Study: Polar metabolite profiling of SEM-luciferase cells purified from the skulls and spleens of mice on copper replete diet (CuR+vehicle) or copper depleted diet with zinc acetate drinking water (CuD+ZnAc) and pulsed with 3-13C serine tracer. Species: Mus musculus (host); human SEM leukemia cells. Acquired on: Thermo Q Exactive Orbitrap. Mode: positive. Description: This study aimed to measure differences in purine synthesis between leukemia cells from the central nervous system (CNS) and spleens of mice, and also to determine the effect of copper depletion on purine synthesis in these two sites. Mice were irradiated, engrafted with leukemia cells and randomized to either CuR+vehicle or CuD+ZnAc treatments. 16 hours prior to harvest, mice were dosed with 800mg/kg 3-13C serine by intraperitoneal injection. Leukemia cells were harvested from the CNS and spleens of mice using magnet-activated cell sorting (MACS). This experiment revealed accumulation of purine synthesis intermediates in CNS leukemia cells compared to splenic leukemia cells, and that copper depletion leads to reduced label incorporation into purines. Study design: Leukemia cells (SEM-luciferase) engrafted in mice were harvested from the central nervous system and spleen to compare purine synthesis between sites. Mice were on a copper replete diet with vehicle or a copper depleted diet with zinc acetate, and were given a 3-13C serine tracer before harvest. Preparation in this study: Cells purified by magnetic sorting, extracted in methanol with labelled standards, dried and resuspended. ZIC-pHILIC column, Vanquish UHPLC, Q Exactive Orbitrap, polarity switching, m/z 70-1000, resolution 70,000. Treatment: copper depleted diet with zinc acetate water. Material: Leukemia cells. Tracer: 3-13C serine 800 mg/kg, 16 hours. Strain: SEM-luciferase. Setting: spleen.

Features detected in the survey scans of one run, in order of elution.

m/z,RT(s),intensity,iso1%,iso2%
445.952,731,6.2e4,-,-
119.085,732,1.5e5,-,-
483.962,732,1.4e5,-,-
129.065,732,7.2e4,-,-
152.016,732,6.6e4,-,-
144.101,732,5.4e4,-,-
174.997,732,4.8e4,-,-
464.052,733,6.6e4,-,-
324.276,733,5.1e4,-,-
480.069,734,1.7e5,-,-
505.928,734,1.2e5,-,-
400.067,734,1.1e5,-,-
463.045,734,1.0e5,-,-
356.263,734,6.3e4,-,-
306.082,734,5.4e4,-,-
458.297,735,5.5e4,-,-
174.112,737,5.1e4,-,-
709.484,738,6.3e4,-,-
828.392,738,5.6e4,-,-
403.069,739,1.6e5,-,-
429.001,739,9.0e4,-,-
439.357,739,6.9e4,-,-
288.218,739,6.9e4,-,-
422.995,739,6.7e4,-,-
162.091,739,6.6e4,-,-
519.227,739,5.9e4,-,-
658.476,739,5.4e4,-,-
124.075,739,5.3e4,-,-
193.143,739,4.9e4,-,-
189.159,740,2.9e5,-,-
396.373,740,2.8e5,-,-
399.373,740,7.9e4,-,-
312.114,740,6.7e4,-,-
416.326,740,6.5e4,-,-
100.075,740,5.6e4,-,-
343.131,740,5.4e4,-,-
121.039,740,5.2e4,-,-
197.016,740,4.8e4,-,-
143.081,740,4.6e4,-,-
221.000,741,8.9e4,-,-
